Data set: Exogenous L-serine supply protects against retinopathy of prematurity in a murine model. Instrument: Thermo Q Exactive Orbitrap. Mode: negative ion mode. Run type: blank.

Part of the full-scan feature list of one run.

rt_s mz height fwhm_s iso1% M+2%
1022 486.1351 8.6e3 44 - -
1022 112.0391 5.2e3 34 - -
1024 175.0234 8.7e3 85 - -
1025 317.8728 2.6e4 14 - -
1025 208.9333 2.3e4 223 - -
1025 563.1102 7.2e3 41 - -
1025 424.7951 5.9e3 45 - -
1027 210.9304 1.0e4 34 - -
1027 339.8548 8.1e3 14 - -
1027 140.0088 6.4e3 65 - -
1027 163.0235 5.9e3 62 - -
1027 173.9607 5.2e3 14 - -
1029 94.9959 3.0e4 18 - -
1031 133.0506 2.7e4 77 - -
1031 147.0663 1.9e4 86 - -
1031 202.0721 1.7e4 30 - -
1031 162.0659 1.4e4 55 - -
1031 107.0238 1.4e4 37 - -
1031 172.0616 1.2e4 10 - -
1031 214.0721 8.8e3 15 - -
1031 156.0553 7.4e3 12 - -
1031 188.0564 7.2e3 25 - -
1031 213.0882 7.2e3 49 - -
1031 166.0608 7.1e3 34 - -
1031 200.0928 7.0e3 50 - -
1031 225.0882 6.9e3 55 - -
1031 185.0820 6.3e3 40 - -
1031 255.0988 6.3e3 8 - -
1031 193.0717 5.4e3 33 - -
1031 191.0925 5.3e3 44 - -
1031 199.0612 5.2e3 18 - -
1032 172.9974 1.9e4 26 - -
1032 154.9807 1.0e4 29 - -
1032 256.8946 9.4e3 175 - -
1032 78.3830 6.6e3 37 - -
1033 124.0060 5.6e3 45 - -
1033 193.0341 5.1e3 39 - -
1035 210.0772 6.9e3 41 - -
1035 144.9740 5.1e3 18 - -
1036 130.0397 2.5e4 37 - -
1036 157.0506 2.3e4 74 - -
1036 90.0085 1.9e4 30 - -
1036 144.0553 1.0e4 68 - -
1036 187.0613 1.0e4 39 - -
1036 183.0663 7.2e3 21 - -
1036 135.0550 5.7e3 48 - -
1036 243.0988 5.5e3 36 - -
1036 165.0768 5.3e3 43 - -
1036 96.0554 5.2e3 41 - -
1038 204.0877 7.1e3 81 - -
1042 172.9148 2.3e4 15 - -
1043 286.9109 9.6e3 77 - -
1043 227.0344 5.3e3 15 - -
1045 214.9128 5.4e3 34 - -
1046 99.0187 6.4e3 16 - -
1047 172.9982 2.0e4 27 - -
1047 111.0550 6.8e3 25 - -
1047 164.0452 5.7e3 40 - -
1047 212.0929 5.3e3 40 - -
1049 126.0295 8.7e3 143 - -
1049 76.9812 8.4e3 37 - -
1049 84.6944 6.6e3 10 - -
1049 192.9183 6.4e3 220 - -
1050 159.0299 5.2e3 18 - -
1051 228.0879 6.6e3 63 - -
1053 149.0455 9.9e3 23 - -
1053 146.0346 7.6e3 41 - -
1053 93.0082 5.1e3 29 - -
1054 175.0612 1.5e4 30 - -
1054 189.0770 1.2e4 43 - -
1054 216.0879 8.5e3 52 - -
1054 119.0236 8.1e3 90 - -
1054 89.0133 7.0e3 34 - -
1054 173.0819 6.2e3 34 - -
1055 174.0658 7.2e3 7 - -
1055 161.0454 7.1e3 14 - -
1058 180.9900 6.0e3 60 - -
1060 84.6931 6.8e3 63 - -
1061 273.8820 5.4e3 44 - -
1064 154.9117 1.1e4 48 - -
1064 314.8724 5.1e3 34 - -
1065 236.9201 6.9e3 56 - -
1065 274.9052 6.4e3 83 - -
1066 120.0189 2.5e4 5 - -
1066 118.9919 9.7e3 161 - -
1066 121.0198 5.5e3 94 - -
1068 76.9568 7.6e3 66 - -
1068 88.4868 6.1e3 58 - -
1069 210.0772 6.6e3 15 - -
1069 157.9423 5.2e3 88 - -
1071 154.9816 9.9e3 11 - -
1072 115.0023 7.0e3 27 - -
1073 78.3835 6.9e3 34 - -
1073 188.0564 6.0e3 18 - -
1075 173.9606 6.6e3 45 - -
1075 161.0451 5.7e3 27 - -
1076 175.0610 1.1e4 11 - -
1076 78.3829 6.6e3 18 - -
1076 222.9400 5.8e3 54 - -
1076 165.0768 5.3e3 14 - -
